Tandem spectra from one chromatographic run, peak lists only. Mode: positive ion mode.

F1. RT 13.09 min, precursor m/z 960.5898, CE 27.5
86.0966:30
91.9516:65
111.8956:16
146.9824:100
181.0022:16
353.9911:15
605.5523:21
627.5351:89
751.5259:30
810.6019:33

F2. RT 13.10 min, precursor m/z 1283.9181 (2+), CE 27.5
535.7640:24
627.5370:61
650.5907:57
751.5264:56
774.5870:63
810.6043:100
811.6096:36
1356.1656:33
1895.6392:29
2461.7339:36

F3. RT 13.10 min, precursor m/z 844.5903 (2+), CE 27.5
142.4670:56
173.0733:63
282.3251:100
322.0608:90
436.5543:99
597.0991:95

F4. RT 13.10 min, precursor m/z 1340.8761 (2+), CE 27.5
300.9980:11
374.4408:11
398.8756:12
427.9662:13
627.5362:47
751.5292:37
810.5978:100
1939.4601:19
1993.1150:16
2073.2222:22

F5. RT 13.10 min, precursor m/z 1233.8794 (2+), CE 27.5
175.9810:13
384.2879:17
627.5357:50
628.5403:24
751.5280:60
752.5308:25
810.5998:100
811.6077:65
1254.9014:23
2215.6233:23

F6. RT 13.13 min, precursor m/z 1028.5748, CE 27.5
91.9510:100
146.9825:56
165.8855:17
510.2911:17
605.5484:22
627.5305:45
693.3848:19
810.5998:53
864.8225:16
936.7036:24

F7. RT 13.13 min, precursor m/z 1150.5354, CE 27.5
86.0965:32
91.9531:100
146.9821:82
233.9395:30
454.0408:26
627.5298:76
751.5194:58
810.5967:94
838.8781:27
1101.3226:27

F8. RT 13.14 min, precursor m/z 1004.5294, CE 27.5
70.9138:23
86.0967:31
91.9505:100
146.9824:63
166.0682:20
627.5341:70
751.5200:55
810.5951:76
870.1107:25

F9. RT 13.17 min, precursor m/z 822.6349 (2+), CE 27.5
146.9821:4
184.0740:100
617.5530:4
639.5402:9
763.5338:6
822.6270:7
1040.7413:3

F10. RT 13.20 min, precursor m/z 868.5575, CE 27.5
86.0967:38
91.9491:19
146.9826:100
282.9182:13
424.7311:10
605.5508:33
627.5366:62
751.5251:58
810.5992:25
811.4984:11

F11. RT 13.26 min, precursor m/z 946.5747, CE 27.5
86.0966:31
91.9526:34
146.9822:100
475.2868:8
605.5509:23
627.5349:78
711.4719:9
751.5237:49
810.6016:40
870.0114:9

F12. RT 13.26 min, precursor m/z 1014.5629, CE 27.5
86.0965:30
91.9485:33
91.9544:23
114.9898:18
146.9823:100
163.9249:15
605.5497:43
627.5378:94
751.5310:95
810.5998:97

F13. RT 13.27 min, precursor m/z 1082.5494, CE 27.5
86.0966:35
91.9504:56
146.9819:86
299.1939:17
331.0433:18
568.1329:17
627.5374:94
751.5228:65
810.5985:100
894.0849:20

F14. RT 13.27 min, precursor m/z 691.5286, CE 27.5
91.9508:87
101.1039:17
126.0452:16
160.9947:16
183.8113:19
214.9864:20
296.9977:18
533.5842:19
691.5272:100

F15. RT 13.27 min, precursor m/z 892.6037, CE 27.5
65.0465:19
86.0967:47
91.9525:90
146.9822:100
174.0006:22
496.5920:27
627.5295:85
651.0936:23
810.5886:38

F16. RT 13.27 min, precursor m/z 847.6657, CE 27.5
63.0370:33
91.9487:100
91.9548:83
132.1279:38
184.0739:76
197.8172:40
254.2394:40
485.3332:37
605.3741:43

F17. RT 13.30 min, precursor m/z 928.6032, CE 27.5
75.9778:17
86.0967:48
91.9477:33
91.9539:57
146.9821:45
201.0623:16
326.8284:16
677.5490:100
689.0236:20
689.7371:23

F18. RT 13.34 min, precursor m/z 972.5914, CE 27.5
86.0967:35
91.9483:35
91.9542:31
146.9821:100
287.1891:21
653.5478:61
777.5327:29

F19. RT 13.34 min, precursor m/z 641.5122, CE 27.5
91.9536:100
100.0290:31
176.0286:35
191.7775:33
271.1742:40
271.2055:38
338.4160:36
641.5107:86

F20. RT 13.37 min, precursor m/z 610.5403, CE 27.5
69.0697:1
91.9509:4
100.9142:1
299.2596:2
321.2440:1
346.3355:2
368.3153:1
472.0801:1
600.7922:1
610.5419:100

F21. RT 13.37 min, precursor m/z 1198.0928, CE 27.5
91.9516:17
320.3233:4
610.5423:100
620.9764:4

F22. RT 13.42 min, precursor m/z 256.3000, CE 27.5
60.0811:1
256.3006:100

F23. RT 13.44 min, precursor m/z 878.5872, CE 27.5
86.0966:26
91.9513:11
146.9823:100
307.7793:4
533.8470:4
605.5544:22
627.5356:68
749.4921:4
751.5276:28
810.5993:24

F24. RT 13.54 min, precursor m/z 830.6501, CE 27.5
69.0440:2
78.0618:2
91.9502:9
407.1916:3
458.3745:2
830.6509:100

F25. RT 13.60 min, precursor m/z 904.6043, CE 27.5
86.0968:25
91.9475:18
91.9537:31
146.9821:92
577.3666:10
631.5638:32
653.5512:100
764.8866:10
777.5367:37
836.6115:36

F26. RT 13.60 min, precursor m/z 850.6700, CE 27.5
91.9529:19
146.9821:6
184.0739:100
230.1914:5
600.4346:4

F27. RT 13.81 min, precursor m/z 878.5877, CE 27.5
86.0968:23
91.9481:18
91.9541:31
146.9822:100
184.1238:13
605.5482:21
627.5323:70
652.6047:13
751.5220:53
810.6025:37

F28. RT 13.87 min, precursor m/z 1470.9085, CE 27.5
126.0553:30
138.0555:19
144.0658:22
168.0661:14
186.0767:59
204.0874:100
252.2691:10
264.2694:79
290.0889:20
618.6187:13

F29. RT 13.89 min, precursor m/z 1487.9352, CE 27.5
126.0555:22
138.0556:15
144.0661:18
168.0673:8
186.0766:47
204.0875:100
264.2696:57
290.0883:13
366.1389:8
618.6182:13

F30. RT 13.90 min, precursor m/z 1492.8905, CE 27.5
982.7190:8
1185.8002:100
1448.8842:5

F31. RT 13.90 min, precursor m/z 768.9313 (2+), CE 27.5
184.0741:28
328.9278:8
352.0627:68
422.4818:8
578.6483:9
738.4405:8
768.9278:23
861.7836:8
959.3312:8
1185.7982:100

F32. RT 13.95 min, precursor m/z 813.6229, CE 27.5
91.9484:6
91.9548:5
184.0740:100
185.0771:7

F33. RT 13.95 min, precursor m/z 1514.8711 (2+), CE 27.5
219.0679:13
227.2187:10
291.0523:12
708.7432:17
827.5008:16
948.9798:15
1185.8055:100
1263.7506:20
1514.8717:40

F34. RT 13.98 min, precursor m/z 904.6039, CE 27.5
86.0969:41
91.9507:100
146.9823:100
223.0724:23
329.6757:28
339.7068:24
653.5469:91
680.6745:32
834.6051:28
896.8991:29

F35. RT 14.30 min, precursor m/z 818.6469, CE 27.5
91.9483:11
91.9542:14
121.0556:5
133.0971:5
184.0738:50
632.0541:6
818.6503:100

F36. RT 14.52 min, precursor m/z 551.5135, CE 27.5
52.9637:43
57.0703:74
57.9456:44
62.8929:42
71.0858:83
85.0002:50
91.9483:57
91.9535:100
95.0861:74
257.1534:62

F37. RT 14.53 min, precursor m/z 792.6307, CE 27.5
55.0845:8
58.0156:9
91.9495:29
184.0739:54
191.8781:11
345.2989:11
479.9526:10
480.4472:12
792.6352:100

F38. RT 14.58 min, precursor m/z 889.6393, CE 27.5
86.0969:33
91.9481:25
91.9540:28
124.9421:14
146.9823:27
403.7089:14
638.5876:100
762.5781:54

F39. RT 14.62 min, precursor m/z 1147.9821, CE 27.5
91.9485:33
91.9545:31
95.1170:16
214.0913:21
351.1661:16
617.5138:100
693.3028:20
946.8458:17
1091.4402:25

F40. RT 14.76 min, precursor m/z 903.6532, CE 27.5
86.0967:21
146.9822:16
652.6022:100
776.5956:61
835.6684:16

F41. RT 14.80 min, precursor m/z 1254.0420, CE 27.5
91.0490:26
91.9499:100
97.0945:21
208.0927:26
276.0284:25
419.6705:24
601.9019:23
633.5045:95
643.5280:63

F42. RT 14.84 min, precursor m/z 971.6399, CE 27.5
86.0968:19
91.9483:5
91.9544:8
146.9828:11
519.9847:3
652.6024:100
669.0328:4
776.5947:57
835.6627:12

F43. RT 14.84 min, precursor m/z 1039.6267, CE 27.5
86.0968:20
91.9485:9
91.9544:8
146.9821:8
312.0010:4
376.3813:4
652.5002:6
652.6024:100
776.5937:77
835.6674:35

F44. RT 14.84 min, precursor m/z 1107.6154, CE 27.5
86.0967:22
91.9510:39
103.8773:8
146.9824:12
227.2225:9
490.4104:9
652.6022:100
776.5954:87
835.6658:49

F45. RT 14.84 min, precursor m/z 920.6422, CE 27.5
86.0968:24
91.9519:37
146.9827:11
652.6028:100
776.5944:69
802.1807:9
835.6713:18

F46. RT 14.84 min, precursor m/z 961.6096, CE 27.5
86.0966:36
91.9506:91
146.9816:15
226.1928:15
306.1760:15
630.6096:18
652.5977:100
776.5928:81
825.5554:20
835.6558:20

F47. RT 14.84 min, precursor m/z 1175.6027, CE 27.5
91.9498:56
219.8674:15
277.7585:17
407.3021:16
444.9760:18
652.6062:100
683.3912:19
776.5931:99
835.6635:53
902.3203:20

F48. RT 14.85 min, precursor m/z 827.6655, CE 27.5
86.0967:4
91.9522:16
139.8797:4
184.0740:100
185.0776:17
186.0795:6
312.2834:4
453.9622:4
596.7859:5
772.9551:4

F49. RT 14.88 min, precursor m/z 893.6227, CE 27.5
86.0965:18
91.9495:27
146.9821:18
184.0747:9
544.6340:7
652.6022:100
728.0112:7
776.5932:55
822.0774:8
835.6617:19

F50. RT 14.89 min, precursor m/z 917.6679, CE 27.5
86.0968:25
88.1162:6
91.9503:29
146.9818:14
184.0743:9
203.1177:8
467.5311:8
652.6025:100
776.5972:53
835.6675:14

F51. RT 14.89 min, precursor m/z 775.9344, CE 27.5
91.9493:8
184.0739:100
185.0776:10
352.0619:12
385.6502:3
437.9948:4
572.7828:4

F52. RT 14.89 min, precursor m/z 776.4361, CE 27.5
91.9503:33
124.0169:10
146.9820:31
159.9164:9
184.0741:100
185.0781:20
352.0614:31
391.8357:9
652.6044:70
723.6752:11

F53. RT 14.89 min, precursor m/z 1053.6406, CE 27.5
86.0967:23
91.9503:56
179.0487:16
458.6789:18
652.6009:100
773.8174:18
776.5965:82
835.6587:60

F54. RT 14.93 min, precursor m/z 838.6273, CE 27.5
86.0967:43
91.9514:15
109.1015:4
146.9823:100
184.0742:17
633.5846:13
653.6081:15
654.6071:26
655.6182:53
779.5998:28

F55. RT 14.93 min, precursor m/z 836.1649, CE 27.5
86.0967:30
91.9514:8
146.9823:30
612.6068:3
652.6025:100
653.6061:22
776.5938:28
777.6032:7

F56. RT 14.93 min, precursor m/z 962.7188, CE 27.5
78.9671:7
91.9497:26
129.0549:6
219.1756:23
220.9882:7
240.2670:7
603.5371:100
653.6019:23
777.5992:19
932.3611:8

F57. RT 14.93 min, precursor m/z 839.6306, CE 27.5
86.0970:36
91.9533:26
146.9821:100
184.0744:51
191.1199:10
196.2497:10
348.7171:10
634.5817:13
656.5818:38
780.5968:12

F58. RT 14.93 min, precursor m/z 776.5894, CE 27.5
91.9507:47
146.9825:25
184.0741:100
185.0780:19
225.0430:14
239.0955:28
241.0927:15
352.0617:37
373.8512:15
652.6025:88

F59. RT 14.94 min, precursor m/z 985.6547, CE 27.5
86.0968:22
91.9500:39
115.1192:12
146.9822:18
426.7366:14
524.3318:13
652.6035:100
776.5989:66
824.4836:15
835.6613:21

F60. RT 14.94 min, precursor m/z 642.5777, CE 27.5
53.2553:6
56.1516:7
66.2557:9
71.1465:8
83.4861:8
91.9509:43
156.4244:9
167.6938:8
305.1934:10
642.5801:100

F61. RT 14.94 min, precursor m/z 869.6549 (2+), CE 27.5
125.5775:39
133.4843:40
141.7472:38
145.7690:39
152.2888:40
167.5270:45
184.0741:100
654.6061:70
751.3110:75

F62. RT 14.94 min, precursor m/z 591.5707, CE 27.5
57.0703:100
71.0858:91
85.1014:79
91.9492:65
91.9543:35
189.0454:35
390.0475:30
506.6724:36
507.7101:31
555.8557:38

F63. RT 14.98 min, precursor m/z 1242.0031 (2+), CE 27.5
352.1396:12
355.8185:12
652.6050:90
653.6101:29
756.4473:17
776.5967:100
777.6024:30
835.6749:66
836.6689:19

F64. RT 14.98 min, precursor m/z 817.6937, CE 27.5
86.0966:4
184.0740:100
185.0774:13

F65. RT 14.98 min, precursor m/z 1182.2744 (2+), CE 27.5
352.0643:22
652.6032:100
653.6029:41
776.5992:86
835.6735:31
935.2166:22
1074.1959:23
1117.3628:24
1199.8143:74
1200.8212:33

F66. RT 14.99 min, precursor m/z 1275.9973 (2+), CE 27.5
204.1119:18
218.4523:20
652.6042:71
653.6083:55
776.6006:100
777.6010:36
835.6746:75
836.6642:57
1597.9789:36

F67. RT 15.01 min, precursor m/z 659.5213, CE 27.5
75.9503:13
80.9635:12
91.9489:20
127.8825:13
183.1751:15
198.1199:15
406.3167:16
459.3458:32
637.5668:16
659.5181:100

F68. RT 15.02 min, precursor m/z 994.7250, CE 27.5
69.9002:21
91.9536:100
219.1752:34
385.2749:87
392.2924:27
634.1220:29
813.0335:27

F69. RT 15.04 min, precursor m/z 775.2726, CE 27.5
91.9528:19
167.0560:22
184.0739:100
221.0858:8
225.0433:15
226.0452:8
239.0961:22
240.0960:14
241.0950:10
295.1048:8

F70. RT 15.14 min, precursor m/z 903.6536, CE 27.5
86.0966:27
91.9521:14
146.9819:15
179.1057:4
217.2075:4
652.4992:6
652.6028:100
703.9789:4
776.5945:65
835.6711:15

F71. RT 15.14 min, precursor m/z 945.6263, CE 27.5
86.0967:23
91.9481:13
91.9542:20
146.9826:16
274.8516:7
292.9561:6
465.2935:7
626.5884:100
750.5793:68
809.6475:18

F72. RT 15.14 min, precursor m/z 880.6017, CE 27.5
86.0971:32
91.9490:20
146.9819:100
159.8438:14
184.0742:12
482.2217:12
607.5692:21
629.5515:34
753.5447:36
812.6180:31

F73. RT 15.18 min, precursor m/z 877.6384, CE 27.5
86.0966:26
91.9493:5
91.9552:4
146.9823:20
184.0739:16
185.0770:3
626.5865:100
750.4492:4
750.5804:71
809.6576:16

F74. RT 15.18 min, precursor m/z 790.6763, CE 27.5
86.0967:3
184.0740:100
185.0775:3

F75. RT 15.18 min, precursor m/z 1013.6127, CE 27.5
86.0965:17
91.9541:28
147.8088:12
300.1565:15
358.2559:12
482.7558:14
626.5902:77
750.5817:100
809.6509:49
823.0478:15

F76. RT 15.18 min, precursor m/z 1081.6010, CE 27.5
86.0965:16
91.9484:48
91.9549:29
122.9823:13
251.3023:14
268.9926:13
626.5856:82
677.1385:14
750.5797:100
809.6456:55

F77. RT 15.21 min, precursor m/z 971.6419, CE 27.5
90.9759:17
91.9527:51
144.0343:18
652.6006:100
776.5870:56
879.4063:24

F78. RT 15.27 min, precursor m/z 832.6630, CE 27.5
91.9502:1
184.0747:1
670.6122:1
832.6665:100

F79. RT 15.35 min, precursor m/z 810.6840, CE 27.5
86.0967:30
91.9513:19
146.9824:35
184.0740:100
252.2714:5
264.2693:76
282.2810:6
626.5848:11
627.5923:80
751.5848:31

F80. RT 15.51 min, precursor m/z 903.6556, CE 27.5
86.0967:19
91.9520:20
146.9831:11
184.0739:5
241.7537:6
401.8088:5
486.3571:7
652.6014:100
776.5962:52
835.6666:16

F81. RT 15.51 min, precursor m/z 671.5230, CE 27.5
63.0580:20
83.0627:19
91.9530:77
102.9524:21
283.2486:23
409.1768:25
507.4159:24
615.4593:31
671.5214:100

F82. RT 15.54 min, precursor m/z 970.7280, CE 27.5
91.9503:100
219.1754:34
301.8045:28
361.2746:62
420.3080:28
573.9974:29
677.5043:40
768.1843:29
779.0874:32
789.1880:28

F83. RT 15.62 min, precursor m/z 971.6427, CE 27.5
86.0972:18
91.9537:67
244.1234:17
332.1457:21
539.9567:17
583.0980:20
652.6028:100
776.5905:70
835.6640:25
968.2469:22

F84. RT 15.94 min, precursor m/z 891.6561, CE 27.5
86.0967:25
91.9486:15
91.9546:10
146.9822:16
536.9267:8
576.1179:6
640.6028:100
715.4420:7
764.5920:70
823.6607:19

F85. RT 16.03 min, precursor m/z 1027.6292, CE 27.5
91.9540:33
579.2788:12
640.6024:100
764.5948:95
823.6600:31

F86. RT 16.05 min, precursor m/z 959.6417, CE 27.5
86.0966:18
91.9505:31
146.9827:15
256.9738:8
530.7501:9
610.2366:8
640.6024:100
764.5963:59
823.6627:21
850.8062:9

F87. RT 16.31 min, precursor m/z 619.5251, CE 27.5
51.0724:12
91.9481:25
91.9540:41
264.2700:100
265.2723:66
463.1150:16
619.5282:67

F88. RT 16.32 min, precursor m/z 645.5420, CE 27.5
61.0342:9
63.0593:10
71.0861:13
91.9472:21
91.9530:45
107.9343:11
219.0010:12
245.0233:14
326.0974:13
645.5458:100

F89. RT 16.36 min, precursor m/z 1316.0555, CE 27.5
104.7760:73
145.3692:70
168.4907:88
677.5104:100

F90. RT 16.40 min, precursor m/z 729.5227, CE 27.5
91.9528:20
107.1210:10
112.8942:10
183.1755:13
221.1530:13
272.2941:12
439.3781:29
461.3602:25
661.5383:100

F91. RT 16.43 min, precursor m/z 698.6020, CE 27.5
60.0811:66
78.0900:47
91.9492:99
91.9546:100
129.0761:45
179.0284:48
362.4140:54
426.2232:47
644.9432:49
669.2177:50

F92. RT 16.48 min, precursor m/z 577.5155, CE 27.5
91.9515:89
143.0062:23
218.2773:25
250.7762:22
577.5129:100

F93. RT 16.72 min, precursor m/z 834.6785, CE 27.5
75.9690:10
91.9481:18
91.9541:32
112.0631:11
184.0748:36
547.2744:11
834.6835:100

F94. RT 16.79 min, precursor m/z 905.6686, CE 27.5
86.0967:27
91.9511:6
146.9823:17
654.6180:100
778.6113:68
837.6852:17

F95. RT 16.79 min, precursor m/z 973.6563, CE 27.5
86.0967:17
91.9516:20
131.9036:3
146.9830:9
342.2584:4
533.9818:4
654.6180:100
778.6121:69
837.6789:15
842.3934:4

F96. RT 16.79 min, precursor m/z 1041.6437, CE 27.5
86.0967:15
91.9535:17
149.0794:5
514.8568:6
630.9890:6
654.6191:91
778.6108:100
805.8472:6
837.6882:42
879.7495:6

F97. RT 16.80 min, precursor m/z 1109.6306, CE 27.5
86.0965:19
88.0012:8
91.9502:39
91.9555:14
146.9821:11
483.8559:12
554.7857:11
654.6184:100
778.6109:97
837.6801:50

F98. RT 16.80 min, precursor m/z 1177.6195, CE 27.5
86.0964:18
91.9513:70
146.9829:20
368.2286:16
373.7488:16
557.9378:16
654.6177:66
778.6100:100
837.6799:63
974.8763:19

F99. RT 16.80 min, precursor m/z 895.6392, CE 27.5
78.9076:11
86.0968:21
91.9486:33
91.9548:24
146.9829:21
269.7087:11
654.6159:100
747.8992:12
778.6111:65
837.6740:17

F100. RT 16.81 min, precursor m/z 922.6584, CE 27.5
79.0298:11
86.0966:20
91.9494:57
111.0057:12
146.9830:25
288.1717:13
654.6183:100
778.6134:81
837.6749:24

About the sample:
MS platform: Thermo Q Exactive Orbitrap
Run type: pooled QC
Sample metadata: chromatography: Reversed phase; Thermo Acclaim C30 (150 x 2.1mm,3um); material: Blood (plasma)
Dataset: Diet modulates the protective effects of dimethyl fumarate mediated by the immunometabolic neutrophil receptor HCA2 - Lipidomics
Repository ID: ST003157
